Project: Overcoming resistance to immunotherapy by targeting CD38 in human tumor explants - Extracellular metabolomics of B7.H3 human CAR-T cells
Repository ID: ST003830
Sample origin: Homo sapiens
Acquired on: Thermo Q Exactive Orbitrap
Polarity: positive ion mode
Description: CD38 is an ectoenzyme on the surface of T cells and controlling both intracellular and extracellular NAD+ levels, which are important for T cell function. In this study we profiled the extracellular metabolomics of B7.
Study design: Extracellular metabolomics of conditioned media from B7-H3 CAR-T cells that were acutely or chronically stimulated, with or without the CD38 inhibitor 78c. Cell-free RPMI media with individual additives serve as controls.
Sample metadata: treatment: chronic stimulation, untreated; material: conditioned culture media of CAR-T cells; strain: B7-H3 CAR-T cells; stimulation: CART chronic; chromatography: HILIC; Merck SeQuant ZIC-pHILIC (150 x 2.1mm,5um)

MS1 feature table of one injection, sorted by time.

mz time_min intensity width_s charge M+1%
196.107 9.09 4.5e5 6 - -
263.074 9.09 3.7e5 9 - -
124.039 9.09 3.4e5 8 - -
306.030 9.11 1.5e6 9 - -
368.136 9.11 8.6e5 8 - -
188.067 9.11 8.1e5 10 - -
571.166 9.11 6.4e5 8 - -
219.027 9.11 6.3e5 7 - -
333.099 9.11 5.9e5 8 - -
166.071 9.11 5.5e5 7 - -
160.061 9.11 5.0e5 7 - -
250.051 9.11 4.7e5 10 - -
369.088 9.11 4.4e5 10 - -
204.087 9.11 4.4e5 14 - -
184.046 9.11 4.2e5 9 - -
440.175 9.11 4.1e5 6 - -
280.102 9.11 3.1e5 9 - -
244.079 9.13 2.2e6 7 1 8
495.076 9.13 2.0e6 9 1 18
323.000 9.13 9.6e5 9 - -
383.116 9.13 7.9e5 11 - -
242.284 9.13 5.7e5 26 - -
221.063 9.13 5.6e5 7 - -
181.090 9.13 3.5e5 10 - -
657.128 9.13 3.4e5 9 - -
189.087 9.13 3.3e5 6 - -
419.080 9.13 3.2e5 8 - -
602.190 9.13 3.2e5 8 - -
109.029 9.13 2.7e5 7 - -
148.061 9.15 2.6e6 9 - -
323.095 9.15 1.9e6 7 - -
675.139 9.15 9.5e5 7 1 25
238.092 9.15 9.2e5 6 - -
469.079 9.15 7.7e5 14 - -
301.075 9.15 7.6e5 13 - -
487.090 9.15 6.7e5 8 - -
555.223 9.15 4.9e5 7 - -
418.193 9.15 4.6e5 8 - -
389.167 9.15 4.3e5 8 - -
683.124 9.15 4.3e5 8 - -
315.088 9.15 3.8e5 11 - -
409.112 9.15 3.4e5 9 - -
482.135 9.17 5.8e5 8 - -
367.150 9.17 5.7e5 8 - -
283.042 9.17 3.9e5 6 - -
490.120 9.17 3.5e5 11 - -
301.149 9.17 3.3e5 10 - -
115.075 9.17 2.4e5 6 - -
165.051 9.19 6.4e5 16 - -
70.065 9.19 4.7e5 13 - -
123.055 9.19 3.8e5 11 - -
220.108 9.19 3.3e5 11 - -
170.058 9.19 2.7e5 5 - -
302.135 9.21 1.3e6 16 1 25
515.190 9.21 1.3e6 7 - -
189.124 9.21 7.5e5 8 - -
357.107 9.22 2.6e6 9 - -
147.068 9.22 2.1e6 10 - -
147.028 9.22 2.1e6 6 - -
315.127 9.22 1.1e6 14 - -
160.108 9.22 7.7e5 8 - -
356.111 9.22 6.8e5 10 - -
163.098 9.22 5.9e5 14 - -
286.151 9.24 1.0e6 15 - -
130.038 9.24 9.1e5 10 - -
297.130 9.24 5.5e5 8 - -
249.108 9.26 1.6e6 20 - -
147.066 9.26 1.5e6 15 - -
130.060 9.26 1.1e6 7 - -
481.195 9.26 7.4e5 6 - -
461.184 9.26 6.2e5 8 - -
187.031 9.26 5.3e5 9 - -
728.854 9.26 5.1e5 18 - -
345.077 9.26 4.4e5 11 - -
130.043 9.28 2.4e6 10 - -
315.115 9.28 1.3e6 10 - -
140.071 9.28 1.0e6 20 - -
80.050 9.28 5.4e5 13 - -
225.054 9.28 5.4e5 16 - -
136.076 9.28 5.2e5 9 - -
337.109 9.28 5.1e5 10 - -
373.081 9.28 5.1e5 7 - -
331.111 9.28 4.7e5 9 - -
75.031 9.28 4.2e5 13 - -
267.118 9.30 5.1e5 21 - -
112.076 9.30 4.7e5 15 - -
85.041 9.30 4.4e5 10 - -
98.060 9.30 3.5e5 23 - -
191.041 9.32 2.6e6 14 - -
85.052 9.32 6.7e5 10 - -
358.164 9.34 1.3e6 15 - -
112.039 9.34 1.1e6 16 - -
173.092 9.34 1.0e6 11 - -
259.092 9.34 8.5e5 15 - -
210.072 9.34 6.5e5 7 - -
82.065 9.34 5.5e5 16 - -
103.087 9.34 4.1e5 14 - -
130.089 9.36 2.7e6 13 - -
317.095 9.36 1.4e6 10 - -
293.145 9.36 1.3e6 11 - -
111.044 9.36 2.4e5 23 - -
147.086 9.38 2.2e6 14 - -
130.058 9.38 1.5e6 13 - -
110.060 9.38 9.3e5 54 - -
157.097 9.38 6.8e5 18 - -
186.076 9.38 5.7e5 5 - -
169.986 9.38 4.2e5 10 - -
99.055 9.38 2.8e5 11 - -
295.114 9.40 2.5e6 14 - -
147.088 9.40 1.4e6 18 - -
136.076 9.40 4.0e5 138 - -
269.062 9.42 6.5e5 13 - -
152.071 9.42 3.8e5 9 - -
133.104 9.42 3.4e5 6 - -
100.076 9.42 3.1e5 41 - -
290.085 9.43 1.2e6 13 - -
157.061 9.43 9.0e5 9 - -
277.103 9.43 8.3e5 14 - -
147.126 9.43 7.4e5 6 - -
130.091 9.43 6.5e5 6 - -
88.039 9.45 1.9e6 10 - -
74.024 9.45 1.3e6 10 - -
86.096 9.45 1.1e6 29 - -
74.060 9.45 7.7e5 30 - -
261.145 9.45 6.7e5 10 - -
90.091 9.45 5.8e5 35 - -
287.084 9.45 4.5e5 12 - -
950.707 9.45 4.3e5 5 - -
600.283 9.45 2.3e5 9 - -
134.058 9.47 1.3e6 10 - -
176.103 9.47 7.2e5 10 - -
232.082 9.47 5.7e5 15 - -
196.057 9.47 3.4e5 12 - -
298.040 9.49 3.5e5 8 - -
115.050 9.49 2.8e5 14 - -
454.110 9.51 2.6e6 14 1 24
445.093 9.51 8.8e5 12 - -
171.017 9.51 7.3e5 9 - -
166.098 9.51 5.0e5 27 - -
264.119 9.51 3.5e5 12 - -
476.092 9.51 3.3e5 12 - -
133.101 9.51 3.2e5 6 - -
219.134 9.51 3.0e5 10 - -
192.999 9.51 2.6e5 9 - -
89.071 9.51 2.5e5 6 - -
868.870 9.53 5.8e5 22 - -
219.996 9.53 4.4e5 12 - -
331.061 9.53 3.5e5 8 - -
204.134 9.53 3.0e5 10 - -
309.066 9.53 3.0e5 8 - -
124.041 9.53 2.4e5 58 - -
150.055 9.53 2.3e5 8 - -
161.129 9.55 2.3e6 14 1 8
177.025 9.55 1.8e6 15 - -
189.087 9.55 4.5e5 21 - -
191.066 9.55 4.0e5 13 - -
261.000 9.55 3.1e5 9 - -
307.104 9.55 3.1e5 13 - -
211.038 9.55 2.8e5 8 - -
288.119 9.57 4.5e5 15 - -
342.103 9.57 3.1e5 14 - -
233.124 9.57 2.8e5 10 - -
117.074 9.57 2.3e5 15 - -
118.065 9.59 6.9e5 14 - -
876.882 9.59 6.1e5 15 2 74
263.087 9.59 5.4e5 12 - -
181.109 9.59 4.9e5 14 - -
204.111 9.59 3.4e5 12 - -
265.070 9.59 2.8e5 8 - -
365.700 9.59 2.8e5 13 - -
207.124 9.59 2.6e5 92 - -
249.096 9.61 1.3e6 10 - -
87.044 9.61 7.2e5 12 - -
868.368 9.61 6.9e5 17 1 53
330.123 9.61 4.0e5 12 - -
119.090 9.61 3.5e5 114 - -
267.098 9.63 2.8e6 10 - -
120.045 9.63 1.6e6 12 - -
228.111 9.63 5.4e5 14 - -
158.154 9.63 5.4e5 145 - -
317.145 9.63 4.5e5 17 - -
256.093 9.63 3.7e5 10 - -
124.039 9.63 3.1e5 22 - -
131.118 9.63 2.8e5 20 - -
210.088 9.65 1.3e6 14 - -
126.055 9.65 1.2e6 40 - -
365.198 9.65 7.1e5 15 - -
148.097 9.65 7.1e5 12 - -
299.135 9.65 6.6e5 21 - -
305.098 9.65 3.9e5 15 - -
326.108 9.65 3.8e5 13 - -
274.104 9.65 3.3e5 14 - -
209.104 9.65 3.2e5 12 - -
180.087 9.67 1.9e6 16 - -
268.093 9.67 8.0e5 10 - -
219.098 9.67 6.4e5 13 - -
168.138 9.67 5.6e5 137 - -
289.080 9.67 4.7e5 10 - -
138.055 9.67 2.6e5 22 - -
186.088 9.67 2.5e5 23 - -
